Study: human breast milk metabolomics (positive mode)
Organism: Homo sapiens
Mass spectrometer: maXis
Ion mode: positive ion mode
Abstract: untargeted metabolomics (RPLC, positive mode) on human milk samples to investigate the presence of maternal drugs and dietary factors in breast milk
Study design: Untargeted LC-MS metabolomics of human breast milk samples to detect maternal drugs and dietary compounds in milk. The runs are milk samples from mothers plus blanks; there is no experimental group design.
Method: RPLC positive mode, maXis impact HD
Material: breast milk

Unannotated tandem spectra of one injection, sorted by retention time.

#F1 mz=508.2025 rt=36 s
93.070 = 2; 103.056 = 7; 107.050 = 5; 120.081 = 100; 121.085 = 12; 127.036 = 3; 131.049 = 4; 149.060 = 12; 150.064 = 3; 163.063 = 5; 166.015 = 2; 166.087 = 87; 167.088 = 21; 168.088 = 2; 279.037 = 5; 347.908 = 2; 365.106 = 2; 394.068 = 2

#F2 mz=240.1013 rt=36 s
107.085 = 10; 117.997 = 11; 131.006 = 9; 131.961 = 9; 134.974 = 16; 138.002 = 9; 144.055 = 10; 155.045 = 9; 156.970 = 9; 157.064 = 16; 165.068 = 10; 166.065 = 18; 167.066 = 12; 181.127 = 11; 196.111 = 20; 212.071 = 14; 212.103 = 8; 240.103 = 100

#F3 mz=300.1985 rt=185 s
84.080 = 18; 93.088 = 10; 99.044 = 9; 100.967 = 13; 102.092 = 63; 103.090 = 9; 123.116 = 31; 128.106 = 18; 145.050 = 59; 170.966 = 10; 183.963 = 10; 184.946 = 10; 193.138 = 10; 194.138 = 10; 197.993 = 11; 202.108 = 100; 219.907 = 10; 222.953 = 10

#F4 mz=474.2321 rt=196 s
60.894 = 11; 99.045 = 17; 110.072 = 15; 119.036 = 11; 159.029 = 14; 159.091 = 11; 203.056 = 24; 236.033 = 14; 260.114 = 100; 261.118 = 16; 286.123 = 12; 306.903 = 12; 318.063 = 27; 349.943 = 12; 353.093 = 25; 354.105 = 14; 354.948 = 15; 474.232 = 15

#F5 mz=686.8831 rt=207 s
110.073 = 33; 119.081 = 87; 159.111 = 36; 169.059 = 27; 183.151 = 85; 195.076 = 69; 202.121 = 33; 205.119 = 41; 207.086 = 25; 211.146 = 68; 230.112 = 100; 365.208 = 35; 365.700 = 24; 413.730 = 35; 448.228 = 30; 572.327 = 33; 666.352 = 31; 684.390 = 29

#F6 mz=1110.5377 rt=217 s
86.099 = 15; 120.079 = 9; 143.081 = 8; 183.150 = 10; 204.083 = 6; 211.144 = 21; 212.154 = 9; 286.176 = 100; 287.176 = 14; 288.180 = 6; 349.165 = 6; 449.208 = 7; 631.806 = 6; 708.416 = 6; 790.799 = 7; 961.473 = 6; 982.197 = 6; 985.633 = 6

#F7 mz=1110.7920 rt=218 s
183.148 = 33; 187.164 = 11; 189.129 = 10; 211.143 = 13; 268.163 = 11; 286.125 = 14; 286.177 = 100; 287.179 = 17; 348.155 = 21; 570.295 = 10; 739.710 = 10; 740.916 = 11; 878.220 = 12; 924.110 = 10; 986.469 = 11; 1012.397 = 10; 1016.563 = 11; 1057.886 = 10

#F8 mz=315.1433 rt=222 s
105.016 = 13; 105.072 = 23; 126.981 = 12; 133.064 = 100; 134.070 = 17; 169.053 = 12; 183.056 = 11; 183.915 = 12; 190.972 = 12; 195.087 = 11; 199.033 = 16; 209.107 = 11; 220.084 = 13; 225.090 = 13; 228.082 = 12; 254.960 = 12; 263.083 = 11; 284.920 = 13

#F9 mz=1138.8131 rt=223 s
120.081 = 7; 183.149 = 16; 184.155 = 6; 186.074 = 7; 188.906 = 4; 189.121 = 6; 201.085 = 9; 211.145 = 20; 212.150 = 6; 233.163 = 13; 286.176 = 100; 287.180 = 22; 288.177 = 5; 332.196 = 5; 348.157 = 7; 385.239 = 5; 386.241 = 5; 1138.816 = 11

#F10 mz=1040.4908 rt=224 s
85.032 = 12; 137.077 = 11; 138.049 = 11; 187.069 = 12; 194.951 = 14; 204.088 = 16; 211.145 = 23; 286.177 = 100; 287.183 = 30; 305.074 = 11; 464.755 = 13; 605.284 = 12; 605.318 = 12; 653.331 = 12; 805.145 = 11; 862.806 = 14; 872.896 = 11; 938.091 = 13

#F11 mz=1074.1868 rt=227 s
86.097 = 6; 138.057 = 10; 183.150 = 19; 184.153 = 7; 189.125 = 6; 197.133 = 4; 211.144 = 16; 212.146 = 9; 244.093 = 4; 286.177 = 100; 287.181 = 20; 315.124 = 3; 347.125 = 3; 366.137 = 4; 373.246 = 3; 385.245 = 7; 812.336 = 4; 938.037 = 3

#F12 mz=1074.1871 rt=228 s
86.094 = 7; 171.135 = 6; 183.150 = 16; 186.079 = 8; 189.124 = 10; 202.139 = 6; 204.087 = 15; 211.146 = 37; 244.095 = 10; 286.176 = 100; 287.179 = 26; 385.241 = 13; 401.241 = 10; 402.237 = 7; 675.279 = 6; 846.362 = 6; 988.461 = 7; 1019.608 = 6

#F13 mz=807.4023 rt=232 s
134.045 = 8; 159.114 = 29; 160.116 = 7; 169.132 = 7; 183.150 = 39; 186.089 = 8; 187.107 = 11; 211.143 = 28; 213.161 = 10; 229.113 = 8; 242.079 = 16; 286.176 = 100; 287.176 = 12; 288.182 = 7; 302.130 = 13; 329.109 = 10; 347.175 = 9; 707.844 = 7

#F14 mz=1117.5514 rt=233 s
126.057 = 10; 183.150 = 21; 189.127 = 10; 204.088 = 22; 211.144 = 34; 286.177 = 100; 287.183 = 19; 302.175 = 11; 366.141 = 17; 385.244 = 15; 401.243 = 13; 775.347 = 9; 859.884 = 9; 915.924 = 13; 924.952 = 10; 925.438 = 9; 974.457 = 11; 1117.545 = 9

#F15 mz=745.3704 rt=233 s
115.051 = 9; 145.065 = 8; 170.099 = 7; 178.067 = 7; 183.149 = 37; 184.155 = 10; 189.126 = 15; 203.068 = 13; 211.143 = 26; 212.147 = 8; 242.081 = 14; 244.137 = 8; 258.108 = 8; 286.176 = 100; 287.183 = 14; 288.182 = 7; 485.207 = 7; 545.183 = 7

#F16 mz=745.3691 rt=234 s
82.947 = 11; 86.094 = 10; 171.086 = 11; 183.149 = 72; 184.149 = 11; 189.121 = 12; 211.145 = 25; 212.148 = 15; 231.097 = 13; 269.166 = 10; 286.175 = 100; 287.178 = 16; 302.100 = 15; 329.106 = 15; 428.895 = 11; 430.156 = 11; 547.335 = 11; 668.303 = 11

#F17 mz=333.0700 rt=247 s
109.100 = 6; 114.872 = 7; 124.021 = 7; 136.998 = 7; 148.997 = 6; 149.061 = 8; 172.083 = 7; 177.056 = 19; 207.758 = 7; 213.015 = 6; 226.082 = 7; 227.042 = 6; 236.927 = 6; 248.039 = 6; 249.061 = 6; 285.180 = 6; 325.084 = 6; 333.067 = 100

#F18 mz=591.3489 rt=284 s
84.080 = 2; 91.053 = 4; 105.070 = 5; 117.072 = 7; 155.090 = 2; 179.087 = 2; 183.010 = 2; 191.086 = 7; 205.107 = 3; 228.968 = 2; 233.135 = 22; 234.138 = 6; 235.145 = 3; 246.979 = 3; 278.191 = 100; 279.194 = 23; 280.201 = 5; 480.899 = 2

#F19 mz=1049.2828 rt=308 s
101.071 = 24; 110.085 = 21; 115.089 = 29; 136.076 = 21; 155.116 = 25; 183.150 = 44; 211.147 = 21; 226.119 = 100; 245.133 = 21; 325.187 = 21; 339.202 = 25; 354.176 = 26; 410.235 = 40; 437.227 = 22; 511.291 = 27; 566.327 = 24; 572.330 = 21; 578.302 = 27

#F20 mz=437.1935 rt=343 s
118.077 = 13; 149.019 = 14; 172.099 = 11; 191.098 = 11; 195.012 = 11; 205.028 = 13; 226.087 = 11; 257.107 = 11; 277.077 = 12; 299.173 = 11; 299.889 = 12; 300.891 = 13; 301.164 = 11; 304.894 = 12; 307.883 = 11; 336.984 = 11; 371.115 = 13; 437.192 = 100

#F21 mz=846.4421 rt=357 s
91.055 = 3; 107.086 = 3; 111.045 = 6; 119.086 = 100; 120.089 = 16; 129.055 = 7; 135.080 = 26; 136.083 = 5; 147.065 = 8; 263.126 = 3; 281.137 = 21; 282.142 = 7; 295.115 = 3; 397.205 = 2; 415.211 = 63; 416.214 = 16; 417.222 = 4; 437.193 = 50

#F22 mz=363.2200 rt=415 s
50.956 = 7; 78.022 = 7; 90.975 = 7; 98.992 = 9; 104.898 = 7; 105.001 = 100; 106.003 = 17; 106.995 = 8; 146.073 = 7; 161.136 = 8; 163.014 = 6; 165.971 = 7; 177.024 = 17; 239.073 = 6; 245.023 = 6; 255.132 = 6; 306.100 = 6; 349.375 = 8

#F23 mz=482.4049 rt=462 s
89.059 = 31; 89.076 = 17; 90.975 = 11; 133.086 = 100; 134.089 = 11; 158.082 = 11; 159.081 = 12; 177.115 = 38; 195.123 = 18; 239.147 = 37; 265.160 = 18; 283.175 = 57; 284.174 = 14; 365.102 = 15; 391.091 = 12; 425.223 = 13; 431.138 = 13; 480.381 = 11

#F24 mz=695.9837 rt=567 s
87.046 = 100; 99.085 = 55; 108.093 = 67; 117.090 = 87; 145.087 = 50; 203.131 = 91; 205.139 = 50; 229.146 = 56; 242.293 = 57; 261.174 = 63; 264.960 = 52; 313.205 = 62; 342.789 = 77; 371.294 = 50; 481.308 = 57; 617.908 = 49; 675.451 = 61; 675.969 = 87

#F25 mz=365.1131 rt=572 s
90.982 = 14; 139.117 = 11; 141.143 = 9; 158.086 = 10; 161.112 = 12; 163.081 = 11; 184.896 = 19; 233.079 = 9; 236.885 = 8; 241.123 = 9; 283.177 = 9; 322.160 = 9; 347.109 = 16; 351.771 = 10; 363.223 = 10; 363.265 = 9; 363.326 = 10; 365.112 = 100

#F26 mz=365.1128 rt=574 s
149.032 = 10; 151.048 = 8; 158.974 = 8; 159.125 = 7; 184.892 = 12; 186.125 = 6; 199.081 = 6; 226.958 = 10; 227.070 = 7; 242.975 = 10; 260.749 = 6; 273.744 = 7; 289.102 = 8; 305.097 = 7; 327.232 = 7; 347.101 = 12; 363.250 = 6; 365.113 = 100

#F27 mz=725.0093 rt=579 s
54.952 = 21; 87.046 = 100; 97.065 = 19; 117.092 = 21; 135.123 = 21; 175.135 = 21; 175.791 = 19; 184.893 = 35; 200.121 = 22; 203.135 = 32; 270.864 = 21; 319.221 = 25; 324.921 = 20; 327.696 = 21; 365.112 = 43; 417.390 = 20; 430.186 = 21; 649.419 = 21

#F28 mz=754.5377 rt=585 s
87.047 = 100; 115.083 = 26; 117.093 = 23; 133.098 = 24; 203.133 = 58; 242.947 = 24; 255.164 = 25; 258.174 = 24; 261.171 = 29; 305.230 = 26; 313.118 = 24; 319.227 = 28; 341.211 = 26; 365.124 = 38; 422.804 = 26; 457.351 = 24; 508.711 = 23; 681.237 = 23

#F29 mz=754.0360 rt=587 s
81.037 = 28; 87.047 = 100; 88.049 = 88; 157.134 = 43; 158.127 = 30; 160.113 = 31; 189.144 = 33; 203.133 = 94; 226.954 = 48; 229.140 = 29; 255.163 = 39; 263.187 = 29; 284.822 = 45; 359.213 = 44; 365.113 = 42; 369.798 = 29; 377.265 = 29; 399.249 = 37

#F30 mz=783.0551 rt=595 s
87.046 = 85; 118.108 = 33; 118.123 = 33; 137.115 = 36; 145.067 = 36; 145.090 = 69; 171.069 = 37; 184.079 = 100; 203.134 = 87; 233.173 = 46; 252.196 = 34; 261.185 = 42; 341.200 = 65; 359.217 = 70; 400.249 = 36; 400.329 = 32; 424.741 = 33; 591.377 = 32

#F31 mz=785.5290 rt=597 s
87.047 = 20; 117.096 = 10; 175.140 = 7; 184.075 = 29; 198.857 = 7; 200.130 = 12; 200.256 = 7; 203.131 = 30; 226.955 = 12; 243.950 = 8; 341.199 = 14; 359.192 = 8; 431.329 = 7; 515.323 = 8; 762.521 = 11; 763.028 = 18; 763.527 = 10; 785.527 = 100

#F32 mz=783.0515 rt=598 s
87.046 = 100; 115.101 = 38; 117.095 = 36; 148.981 = 55; 157.127 = 50; 203.134 = 84; 258.168 = 50; 261.176 = 44; 262.180 = 60; 270.904 = 36; 319.223 = 51; 429.288 = 45; 511.186 = 39; 707.463 = 49; 762.525 = 45; 765.519 = 48; 780.993 = 39; 781.536 = 38

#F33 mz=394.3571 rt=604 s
72.976 = 1; 123.046 = 1; 133.094 = 1; 134.100 = 21; 135.103 = 2; 158.972 = 2; 159.038 = 1; 159.123 = 1; 172.103 = 1; 184.894 = 2; 215.029 = 1; 239.765 = 1; 260.825 = 1; 322.259 = 3; 323.270 = 3; 355.263 = 1; 356.275 = 1; 394.357 = 100

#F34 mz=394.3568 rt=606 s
90.979 = 6; 99.900 = 4; 106.068 = 7; 110.113 = 4; 115.905 = 4; 133.846 = 4; 134.099 = 23; 135.107 = 7; 158.968 = 7; 173.020 = 4; 189.053 = 4; 211.213 = 4; 226.958 = 7; 231.759 = 4; 309.109 = 4; 323.274 = 6; 348.173 = 4; 394.356 = 100

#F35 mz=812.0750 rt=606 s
87.046 = 84; 101.098 = 30; 117.093 = 34; 157.126 = 25; 175.135 = 55; 200.125 = 48; 203.132 = 100; 226.957 = 48; 233.181 = 43; 261.178 = 48; 319.222 = 29; 352.825 = 26; 359.217 = 34; 417.253 = 27; 430.299 = 25; 475.297 = 32; 649.429 = 31; 791.553 = 31

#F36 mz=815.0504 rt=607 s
87.048 = 34; 99.081 = 5; 115.076 = 5; 200.124 = 9; 203.132 = 13; 216.932 = 7; 229.146 = 7; 258.173 = 5; 261.175 = 9; 341.195 = 7; 359.219 = 6; 533.343 = 6; 649.419 = 6; 689.455 = 7; 707.465 = 6; 792.048 = 7; 792.973 = 5; 815.055 = 100

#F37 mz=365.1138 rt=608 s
90.977 = 16; 95.089 = 15; 120.085 = 10; 133.067 = 11; 147.087 = 10; 158.971 = 10; 163.001 = 15; 175.842 = 10; 184.893 = 13; 192.090 = 10; 229.152 = 11; 235.115 = 11; 277.146 = 12; 317.253 = 10; 319.191 = 11; 321.191 = 12; 325.230 = 10; 365.117 = 100

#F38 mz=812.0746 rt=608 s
87.047 = 65; 88.049 = 29; 99.083 = 38; 145.088 = 38; 157.130 = 23; 164.922 = 34; 176.142 = 22; 195.150 = 22; 200.125 = 40; 203.132 = 100; 204.133 = 24; 229.147 = 46; 255.158 = 30; 324.993 = 24; 341.196 = 27; 417.251 = 23; 707.471 = 26; 759.292 = 26

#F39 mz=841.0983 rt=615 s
87.047 = 100; 99.083 = 28; 115.081 = 52; 117.094 = 49; 157.130 = 27; 175.140 = 32; 200.126 = 78; 203.133 = 54; 226.954 = 36; 229.150 = 28; 233.182 = 33; 261.177 = 41; 341.207 = 57; 362.943 = 31; 545.387 = 38; 591.388 = 32; 707.481 = 44; 823.565 = 52

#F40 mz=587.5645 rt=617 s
107.973 = 5; 135.096 = 5; 163.001 = 5; 177.018 = 6; 226.874 = 5; 226.958 = 5; 335.059 = 6; 356.233 = 5; 357.160 = 5; 371.272 = 5; 386.325 = 5; 386.868 = 5; 449.027 = 5; 541.475 = 5; 564.492 = 5; 585.433 = 7; 585.504 = 11; 587.565 = 100

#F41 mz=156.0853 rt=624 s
80.053 = 8; 85.035 = 9; 86.070 = 6; 104.053 = 8; 116.063 = 7; 127.056 = 9; 128.063 = 21; 129.078 = 8; 130.071 = 9; 141.078 = 6; 146.072 = 4; 154.073 = 11; 156.086 = 100

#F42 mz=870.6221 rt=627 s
87.048 = 100; 90.979 = 54; 117.096 = 76; 137.058 = 32; 147.006 = 29; 159.141 = 31; 200.130 = 39; 203.133 = 91; 206.154 = 51; 226.958 = 56; 243.954 = 29; 261.179 = 42; 362.938 = 44; 399.243 = 38; 431.918 = 31; 649.422 = 33; 817.586 = 39; 849.586 = 36

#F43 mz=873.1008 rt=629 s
64.906 = 9; 87.047 = 31; 99.089 = 8; 157.127 = 16; 200.123 = 17; 203.135 = 11; 204.133 = 10; 226.953 = 12; 229.146 = 9; 261.181 = 12; 280.006 = 9; 359.213 = 10; 475.301 = 12; 533.345 = 11; 649.448 = 10; 707.513 = 10; 765.509 = 11; 873.101 = 100

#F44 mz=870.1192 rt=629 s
87.047 = 100; 115.077 = 31; 117.096 = 63; 145.084 = 37; 158.969 = 33; 204.137 = 33; 216.929 = 36; 226.954 = 51; 258.173 = 30; 261.178 = 46; 359.217 = 43; 374.272 = 35; 417.254 = 44; 473.280 = 36; 475.295 = 31; 533.342 = 50; 592.388 = 30; 765.493 = 37

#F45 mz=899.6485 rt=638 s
87.048 = 77; 115.080 = 41; 145.097 = 46; 158.967 = 48; 203.133 = 100; 216.931 = 61; 229.150 = 42; 261.177 = 56; 262.172 = 45; 287.700 = 44; 319.219 = 56; 341.203 = 43; 359.211 = 41; 386.887 = 41; 412.207 = 45; 431.951 = 46; 533.357 = 61; 850.236 = 46

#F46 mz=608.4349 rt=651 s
148.986 = 5; 156.952 = 5; 163.006 = 5; 181.103 = 4; 200.958 = 5; 227.044 = 4; 233.181 = 5; 253.889 = 4; 337.161 = 7; 381.669 = 4; 390.292 = 4; 413.301 = 4; 453.256 = 4; 494.008 = 4; 539.469 = 5; 605.411 = 4; 606.399 = 6; 608.436 = 100

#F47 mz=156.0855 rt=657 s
47.981 = 9; 79.049 = 7; 80.049 = 5; 90.998 = 6; 103.059 = 11; 104.051 = 9; 127.060 = 11; 128.068 = 13; 129.071 = 7; 145.065 = 8; 145.091 = 13; 150.853 = 11; 154.070 = 11; 156.086 = 100

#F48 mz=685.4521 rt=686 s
90.981 = 1; 107.997 = 1; 230.997 = 1; 288.998 = 1; 313.229 = 1; 333.026 = 1; 340.127 = 1; 343.228 = 1; 496.280 = 2; 498.297 = 1; 552.412 = 1; 553.340 = 1; 609.397 = 2; 665.473 = 1; 672.849 = 1; 678.890 = 2; 680.450 = 1; 685.451 = 100

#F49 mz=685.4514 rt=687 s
497.284 = 1; 552.357 = 1; 553.344 = 1; 609.407 = 1; 685.452 = 100

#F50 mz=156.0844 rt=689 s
77.040 = 9; 78.035 = 10; 103.057 = 7; 105.057 = 9; 114.077 = 9; 125.038 = 5; 127.058 = 5; 128.064 = 14; 129.076 = 14; 130.072 = 8; 140.059 = 6; 154.072 = 9; 154.149 = 6; 156.084 = 100

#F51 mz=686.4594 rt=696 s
87.046 = 13; 107.968 = 14; 157.125 = 15; 200.124 = 13; 204.986 = 12; 215.173 = 14; 225.085 = 13; 226.956 = 16; 259.182 = 16; 272.197 = 12; 275.140 = 16; 315.183 = 15; 341.189 = 12; 435.060 = 12; 475.306 = 29; 626.399 = 15; 681.117 = 12; 686.454 = 100

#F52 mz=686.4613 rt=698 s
87.047 = 25; 158.968 = 36; 163.012 = 23; 203.128 = 30; 226.958 = 28; 247.103 = 23; 313.216 = 30; 315.192 = 22; 343.232 = 25; 356.231 = 25; 397.323 = 23; 423.274 = 24; 524.351 = 23; 533.343 = 41; 660.948 = 22; 683.968 = 37; 684.465 = 24; 686.453 = 100

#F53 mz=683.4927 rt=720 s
87.048 = 13; 90.978 = 9; 132.069 = 9; 169.046 = 9; 303.230 = 12; 313.286 = 17; 315.155 = 10; 343.227 = 9; 359.256 = 9; 365.115 = 10; 385.349 = 9; 414.260 = 11; 451.182 = 10; 515.223 = 9; 596.068 = 10; 615.503 = 100; 616.507 = 41; 617.523 = 20

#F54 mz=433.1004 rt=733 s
90.982 = 17; 158.966 = 39; 161.020 = 20; 163.001 = 60; 164.003 = 14; 213.020 = 25; 226.955 = 31; 231.104 = 13; 247.150 = 18; 251.129 = 14; 296.133 = 16; 327.227 = 13; 350.217 = 13; 365.111 = 100; 366.109 = 29; 430.244 = 13; 430.343 = 19; 431.397 = 24

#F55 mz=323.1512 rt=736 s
87.045 = 13; 109.040 = 14; 116.975 = 18; 120.991 = 13; 150.118 = 13; 158.080 = 15; 160.121 = 13; 172.100 = 24; 179.143 = 14; 184.894 = 22; 185.144 = 13; 189.062 = 14; 233.903 = 15; 251.130 = 15; 254.064 = 14; 255.066 = 12; 279.126 = 12; 323.150 = 100

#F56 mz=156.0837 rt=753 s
81.056 = 13; 85.065 = 9; 91.054 = 9; 92.031 = 7; 92.054 = 7; 100.967 = 7; 103.057 = 16; 104.052 = 9; 112.079 = 8; 121.090 = 7; 127.057 = 6; 128.065 = 17; 129.074 = 6; 143.073 = 5; 146.058 = 8; 156.084 = 100

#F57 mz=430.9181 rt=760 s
90.978 = 100; 157.997 = 14; 158.967 = 46; 161.023 = 14; 175.042 = 14; 199.107 = 13; 226.954 = 61; 227.029 = 21; 267.018 = 16; 271.244 = 14; 279.135 = 15; 363.045 = 14; 365.109 = 92; 366.112 = 19; 371.246 = 18; 428.312 = 22; 429.292 = 24; 429.319 = 29

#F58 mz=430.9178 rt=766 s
90.978 = 35; 104.996 = 13; 119.089 = 12; 158.967 = 39; 161.018 = 16; 178.015 = 11; 180.961 = 12; 186.897 = 12; 203.064 = 11; 226.953 = 26; 227.030 = 19; 240.093 = 11; 330.042 = 11; 337.213 = 10; 365.109 = 100; 428.306 = 14; 429.286 = 42; 429.318 = 11

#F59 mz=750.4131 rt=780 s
131.087 = 5; 181.049 = 5; 201.050 = 5; 291.269 = 5; 311.296 = 6; 445.256 = 5; 465.252 = 5; 506.259 = 5; 578.513 = 5; 693.368 = 6; 694.407 = 5; 709.385 = 100; 709.477 = 7; 710.391 = 47; 711.385 = 57; 712.391 = 24; 713.379 = 6; 748.502 = 5

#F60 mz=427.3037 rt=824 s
68.016 = 19; 90.979 = 18; 123.113 = 16; 127.070 = 15; 158.963 = 15; 172.104 = 14; 207.973 = 16; 209.083 = 17; 227.000 = 24; 235.088 = 22; 267.119 = 20; 297.176 = 15; 305.137 = 15; 327.153 = 15; 345.160 = 17; 365.344 = 15; 406.721 = 20; 427.308 = 100

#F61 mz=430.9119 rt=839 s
90.976 = 24; 97.111 = 12; 101.864 = 13; 121.033 = 10; 158.961 = 29; 161.018 = 12; 205.052 = 12; 226.950 = 28; 245.866 = 12; 261.125 = 10; 277.105 = 10; 295.149 = 10; 329.129 = 12; 343.182 = 11; 365.100 = 100; 366.109 = 16; 429.279 = 12; 429.338 = 10

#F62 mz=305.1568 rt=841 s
87.044 = 9; 91.053 = 7; 118.064 = 8; 119.086 = 8; 121.969 = 6; 160.116 = 8; 163.128 = 6; 165.117 = 7; 212.235 = 14; 219.052 = 8; 249.140 = 7; 249.162 = 10; 250.083 = 7; 260.022 = 7; 288.197 = 8; 303.137 = 7; 303.257 = 7; 305.158 = 100
